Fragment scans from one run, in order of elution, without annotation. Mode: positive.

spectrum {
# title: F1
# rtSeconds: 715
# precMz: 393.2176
- 149.0265	488
- 158.1591	488
- 158.9633	1000
- 189.0865	524
- 189.9441	573
- 203.9974	439
- 223.1186	658
- 226.9575	585
- 227.9576	512
- 313.1633	561
- 326.3374	463
- 390.1703	476
- 391.1734	488
- 391.2364	866
}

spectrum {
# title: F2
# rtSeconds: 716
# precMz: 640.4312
- 109.1016	439
- 135.0087	526
- 150.0560	439
- 158.9611	439
- 160.9648	517
- 179.0668	431
- 184.9820	474
- 226.9499	1000
- 265.9630	465
- 282.3376	431
- 362.9206	655
- 569.3186	414
- 636.6658	422
- 637.5449	414
}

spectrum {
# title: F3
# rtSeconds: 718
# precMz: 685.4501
- 124.1412	140
- 158.9986	148
- 201.0008	95
- 227.0074	136
- 246.1619	103
- 299.2608	99
- 420.4643	97
- 448.0150	99
- 549.3867	101
- 611.0722	99
- 617.5746	101
- 619.5895	97
- 647.5649	116
- 683.6056	1000
}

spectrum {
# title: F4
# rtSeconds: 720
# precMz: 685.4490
- 159.0049	152
- 180.1579	147
- 227.0101	139
- 260.2589	117
- 263.1280	256
- 335.3048	128
- 363.0212	131
- 389.2866	123
- 427.3787	120
- 448.0229	133
- 473.4085	139
- 635.0549	120
- 635.8377	133
- 683.6102	1000
}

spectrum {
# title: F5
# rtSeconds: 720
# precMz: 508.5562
- 227.1775	655
- 260.9402	655
- 266.0300	580
- 315.2644	568
- 320.7698	617
- 371.2666	877
- 426.3794	617
- 431.0241	568
- 437.3442	655
- 439.3538	1000
- 465.9844	679
- 502.8612	568
- 505.4533	803
- 506.5549	630
}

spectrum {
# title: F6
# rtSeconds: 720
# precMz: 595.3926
- 159.0005	798
- 201.1619	521
- 227.0093	1000
- 261.2007	521
- 288.2323	532
- 319.3027	692
- 323.0876	564
- 329.3394	575
- 363.0084	681
- 431.0205	532
- 525.4221	809
- 526.4280	809
- 553.6132	713
- 593.4799	734
}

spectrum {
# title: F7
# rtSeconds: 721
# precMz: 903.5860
- 159.0031	132
- 227.0087	1000
- 363.0147	244
- 531.3455	139
- 561.3867	167
- 563.4172	266
- 591.4122	242
- 592.4122	147
- 623.4480	335
- 624.4554	157
- 635.0389	166
- 771.0563	169
- 869.8029	122
- 901.8156	318
}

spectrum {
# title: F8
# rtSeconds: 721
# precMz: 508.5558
- 135.1174	329
- 158.9602	424
- 226.9561	291
- 256.2670	1000
- 259.1156	285
- 284.2912	589
- 371.1678	361
- 422.2214	279
- 437.2346	760
- 439.2259	431
- 441.3002	367
- 506.5685	310
- 506.8065	348
- 507.0540	329
}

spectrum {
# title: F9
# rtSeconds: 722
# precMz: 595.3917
- 158.9637	552
- 226.9491	667
- 252.8775	490
- 282.3223	510
- 283.3317	719
- 317.2019	510
- 362.9232	1000
- 492.5387	583
- 524.1951	500
- 525.2906	896
- 526.2931	948
- 527.4536	510
- 592.6273	708
- 593.3790	573
}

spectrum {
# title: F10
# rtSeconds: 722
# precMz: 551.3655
- 200.9559	141
- 226.9539	130
- 256.2626	193
- 287.1501	135
- 311.3556	161
- 350.2707	133
- 403.1914	124
- 481.2614	150
- 482.2614	141
- 483.2675	124
- 508.5478	1000
- 509.5482	752
- 530.5681	147
- 548.5762	196
}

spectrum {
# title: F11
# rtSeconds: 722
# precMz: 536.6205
- 133.9815	77
- 152.9934	79
- 158.9654	98
- 256.2658	139
- 265.9675	132
- 280.2947	76
- 282.3288	74
- 284.2989	83
- 325.0983	77
- 520.5819	82
- 533.5477	83
- 534.5663	106
- 534.7831	80
- 536.6126	1000
}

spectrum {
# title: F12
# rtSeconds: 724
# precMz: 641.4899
- 90.9753	113
- 136.1113	105
- 160.9644	103
- 226.9518	271
- 265.9577	105
- 369.0688	125
- 385.2434	99
- 401.9364	99
- 555.4394	128
- 638.4691	99
- 638.6041	103
- 639.4072	1000
- 639.5004	144
- 639.6053	99
}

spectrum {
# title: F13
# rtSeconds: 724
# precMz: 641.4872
- 129.9935	66
- 136.1159	59
- 215.1576	62
- 259.1051	63
- 287.1761	87
- 300.1802	59
- 333.2093	91
- 375.1035	60
- 506.4206	59
- 507.8459	62
- 511.7103	77
- 638.2063	76
- 638.8788	69
- 639.4067	1000
}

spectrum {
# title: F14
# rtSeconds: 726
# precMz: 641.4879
- 184.8865	84
- 199.1056	85
- 226.9539	128
- 269.1116	91
- 301.7163	96
- 337.0539	77
- 370.2504	79
- 485.4088	87
- 531.5363	77
- 537.6241	77
- 554.2904	84
- 570.3203	80
- 573.8492	80
- 639.4072	1000
}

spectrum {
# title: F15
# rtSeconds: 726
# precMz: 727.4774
- 113.0952	141
- 158.9644	281
- 226.9491	159
- 252.8753	169
- 327.1838	188
- 328.2204	144
- 359.1563	200
- 589.1394	159
- 685.4326	1000
- 686.4387	591
- 687.4347	272
- 724.7718	203
- 725.5366	144
- 725.6114	172
}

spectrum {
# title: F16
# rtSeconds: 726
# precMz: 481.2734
- 121.0467	375
- 153.8506	411
- 214.2213	527
- 222.2296	455
- 240.2615	375
- 254.2740	357
- 265.9637	375
- 306.1296	339
- 380.9810	393
- 437.2865	366
- 441.2943	1000
- 478.2398	393
- 478.5121	375
- 479.2416	348
}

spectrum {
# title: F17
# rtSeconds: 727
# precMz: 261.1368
- 161.0220	955
- 219.1693	932
- 259.0821	796
- 259.1045	955
- 259.1526	1000
- 259.2679	909
}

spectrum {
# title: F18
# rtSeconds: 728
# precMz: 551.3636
- 139.1321	82
- 256.2611	87
- 282.3163	169
- 299.3112	87
- 309.2819	89
- 422.2641	89
- 464.5419	82
- 481.2547	154
- 508.5432	1000
- 509.5457	302
- 534.5546	99
- 548.5665	180
- 548.8370	92
- 549.5728	167
}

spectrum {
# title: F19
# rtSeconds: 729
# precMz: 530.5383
- 94.0649	62
- 158.9660	90
- 226.9508	1000
- 339.1912	57
- 362.9283	136
- 430.9224	56
- 460.9419	57
- 463.1622	56
- 526.4097	57
- 526.9532	58
- 527.2894	82
- 527.3813	88
- 528.2753	90
- 528.5504	216
}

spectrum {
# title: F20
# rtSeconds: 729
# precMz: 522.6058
- 102.0933	237
- 158.9619	213
- 167.0710	213
- 197.7879	213
- 216.9213	328
- 252.8701	233
- 268.2961	217
- 270.3146	284
- 318.8651	186
- 374.9412	205
- 389.8346	178
- 518.1047	182
- 520.5763	1000
- 520.6447	217
}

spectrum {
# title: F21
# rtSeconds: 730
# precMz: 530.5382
- 158.9639	170
- 199.0472	63
- 226.9521	1000
- 316.7973	67
- 362.9234	126
- 393.2025	78
- 430.9081	69
- 464.9555	65
- 467.8309	64
- 498.3117	67
- 509.9073	69
- 527.3892	104
- 527.5121	64
- 528.5560	176
}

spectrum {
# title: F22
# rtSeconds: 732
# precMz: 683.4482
- 158.9658	523
- 226.9518	1000
- 228.1021	523
- 249.1475	523
- 256.9514	511
- 288.1833	637
- 331.3109	579
- 333.2191	489
- 343.1964	648
- 361.2395	511
- 362.9269	784
- 430.9154	772
- 549.9163	568
- 680.4877	591
}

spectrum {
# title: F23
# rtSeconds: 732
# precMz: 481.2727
- 226.9613	414
- 262.0877	297
- 337.1982	352
- 343.2296	303
- 359.1431	310
- 361.0995	303
- 413.2746	317
- 414.9778	373
- 441.3021	1000
- 442.3392	283
- 479.2571	283
- 479.4139	331
- 479.5447	538
- 479.7662	283
}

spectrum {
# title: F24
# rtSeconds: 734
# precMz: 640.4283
- 108.0859	474
- 131.0793	440
- 165.0182	397
- 200.9560	629
- 226.9547	1000
- 265.9626	388
- 289.8661	440
- 301.1939	397
- 301.2180	431
- 326.1090	440
- 382.2637	388
- 432.9191	397
- 569.3180	405
- 570.3272	534
}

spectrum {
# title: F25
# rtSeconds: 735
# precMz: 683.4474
- 177.9609	885
- 187.1324	902
- 203.0437	803
- 216.9168	869
- 249.1477	902
- 251.1592	902
- 283.0475	1000
- 305.1747	787
- 325.0629	770
- 341.2343	803
- 399.2215	820
- 618.5830	770
- 680.4778	770
- 681.1217	836
}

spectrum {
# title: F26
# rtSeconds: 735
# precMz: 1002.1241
- 158.9675	96
- 226.9511	344
- 362.2656	117
- 362.9338	197
- 364.1811	98
- 466.5340	152
- 494.0176	109
- 494.5676	1000
- 495.5708	598
- 634.8782	135
- 652.3347	98
- 702.8624	152
- 736.8387	111
- 864.7443	94
}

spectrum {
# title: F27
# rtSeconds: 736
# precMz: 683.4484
- 158.9647	773
- 184.8900	505
- 193.0010	526
- 230.1113	505
- 271.0557	619
- 282.2808	464
- 369.2801	722
- 401.2834	464
- 430.9097	1000
- 447.9109	475
- 522.5878	485
- 633.4860	856
- 680.4640	567
- 680.7208	475
}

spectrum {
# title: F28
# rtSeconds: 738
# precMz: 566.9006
- 137.1333	94
- 158.9654	361
- 226.9521	819
- 265.9669	181
- 294.9442	143
- 362.9279	1000
- 430.9196	517
- 431.0360	134
- 466.5510	128
- 520.5824	116
- 522.5585	281
- 529.8273	101
- 564.6067	137
- 565.3637	137
}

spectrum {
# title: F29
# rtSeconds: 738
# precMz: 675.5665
- 149.0925	131
- 158.9634	131
- 195.1326	144
- 226.9546	154
- 235.1307	1000
- 236.1321	151
- 263.1653	571
- 264.1657	217
- 265.9626	161
- 347.2541	264
- 348.2627	133
- 349.2744	333
- 673.4047	194
- 673.5392	152
}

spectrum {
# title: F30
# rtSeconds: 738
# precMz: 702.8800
- 129.9897	125
- 158.9657	663
- 215.1443	110
- 220.2390	120
- 226.9517	1000
- 228.9646	123
- 301.1723	181
- 362.9268	424
- 374.2735	110
- 430.9159	613
- 498.9047	525
- 498.9983	116
- 566.8887	185
- 634.8825	133
}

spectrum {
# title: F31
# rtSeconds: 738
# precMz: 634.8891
- 90.9729	141
- 149.0973	121
- 158.9654	567
- 159.9693	153
- 160.9677	112
- 193.1176	125
- 226.9515	1000
- 227.9582	189
- 265.9643	118
- 294.9403	196
- 301.2243	114
- 362.9282	692
- 430.9142	799
- 498.8903	248
}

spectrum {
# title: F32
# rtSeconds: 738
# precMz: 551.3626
- 103.8611	102
- 254.2823	117
- 256.2696	83
- 266.9662	90
- 287.1475	83
- 295.2439	79
- 481.2628	138
- 504.4280	78
- 508.5467	1000
- 509.5485	250
- 510.5573	98
- 549.3908	95
- 549.5803	172
- 549.8518	79
}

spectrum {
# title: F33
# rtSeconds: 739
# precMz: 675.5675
- 177.1235	94
- 194.1277	97
- 226.9543	91
- 235.1317	888
- 236.1319	145
- 263.1616	1000
- 264.1635	116
- 304.2732	74
- 347.2539	211
- 349.2704	184
- 475.4120	70
- 503.4456	79
- 629.5497	72
- 630.5492	79
}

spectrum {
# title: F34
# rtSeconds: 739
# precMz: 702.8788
- 158.9646	336
- 226.9526	1000
- 263.1997	90
- 362.9283	242
- 430.9142	545
- 431.9182	98
- 432.9244	95
- 466.5263	97
- 498.8977	246
- 566.8843	178
- 699.4954	114
- 699.5629	81
- 699.6254	181
- 699.9939	110
}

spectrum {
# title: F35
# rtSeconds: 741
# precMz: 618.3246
- 226.9476	116
- 315.0564	562
- 317.0536	127
- 333.0665	145
- 521.2230	691
- 522.2252	262
- 523.2198	415
- 524.2237	195
- 562.2516	222
- 577.2862	1000
- 578.2894	603
- 579.2818	648
- 580.2838	156
- 616.4949	104
}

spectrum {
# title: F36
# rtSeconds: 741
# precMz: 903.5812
- 158.9642	174
- 226.9507	1000
- 227.9548	110
- 250.1335	100
- 362.9246	474
- 416.3184	117
- 486.5141	108
- 498.9070	123
- 540.8776	125
- 563.2663	112
- 631.2343	115
- 634.8790	256
- 702.8524	198
- 770.8472	251
}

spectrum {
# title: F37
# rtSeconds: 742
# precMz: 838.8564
- 158.9665	287
- 226.9517	1000
- 294.9379	85
- 362.9279	272
- 430.9149	507
- 498.9051	187
- 566.8923	441
- 634.8734	306
- 702.8660	748
- 703.8928	98
- 770.8436	112
- 772.5167	170
- 835.5823	88
- 838.8450	111
}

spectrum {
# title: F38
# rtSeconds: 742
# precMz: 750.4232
- 133.1031	57
- 226.9450	158
- 362.9300	86
- 484.9599	58
- 693.3531	66
- 695.3304	62
- 695.3719	82
- 709.3790	1000
- 710.3819	486
- 711.3812	533
- 712.3781	244
- 713.3878	60
- 746.8472	152
- 750.4172	62
}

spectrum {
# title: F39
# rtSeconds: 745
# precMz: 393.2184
- 129.9616	640
- 158.9621	787
- 158.9795	787
- 213.1681	480
- 226.9526	1000
- 231.0985	480
- 257.1096	520
- 259.8999	480
- 362.6954	587
- 372.1946	627
- 390.1883	480
- 390.2512	520
- 391.1911	440
- 391.2859	533
}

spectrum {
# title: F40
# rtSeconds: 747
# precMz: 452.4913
- 102.0954	458
- 129.9868	626
- 200.2027	650
- 218.9166	578
- 228.2314	807
- 244.9424	554
- 256.2610	1000
- 305.1629	506
- 351.1344	566
- 352.1757	518
- 372.3143	494
- 396.1953	662
- 430.2201	687
- 450.2504	807
}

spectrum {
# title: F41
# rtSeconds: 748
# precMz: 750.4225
- 226.9527	20
- 693.3478	22
- 709.3811	1000
- 710.3843	540
- 711.3807	492
- 712.3809	193
- 713.3844	36
}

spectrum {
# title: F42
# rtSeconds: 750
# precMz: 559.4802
- 145.0641	90
- 158.9630	97
- 213.0446	78
- 270.2509	85
- 293.1990	76
- 330.2494	116
- 332.2431	85
- 357.2453	92
- 362.9182	139
- 422.8861	83
- 425.1399	78
- 556.5458	114
- 557.4576	285
- 559.4722	1000
}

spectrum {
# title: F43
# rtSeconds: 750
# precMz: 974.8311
- 226.9519	1000
- 227.9583	144
- 294.9364	138
- 362.9299	611
- 430.9164	374
- 466.5359	512
- 467.5353	201
- 468.5393	95
- 469.9232	104
- 634.8790	95
- 702.8671	351
- 770.8527	254
- 838.8349	149
- 903.5908	114
}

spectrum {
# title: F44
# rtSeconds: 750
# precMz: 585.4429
- 226.9531	272
- 265.9558	111
- 329.2468	1000
- 330.2469	285
- 357.2641	96
- 362.9283	133
- 419.1242	99
- 447.9120	120
- 582.4186	154
- 582.5488	188
- 582.6179	101
- 583.2943	140
- 583.4771	219
- 583.6157	115
}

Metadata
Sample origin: Cyanobacteria
Mass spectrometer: maXis
Preparation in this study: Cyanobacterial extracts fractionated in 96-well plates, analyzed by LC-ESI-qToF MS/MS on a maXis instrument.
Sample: method: LC-ESI-qToF MS/MS, maXis
Study: Cyanobacteria
MassIVE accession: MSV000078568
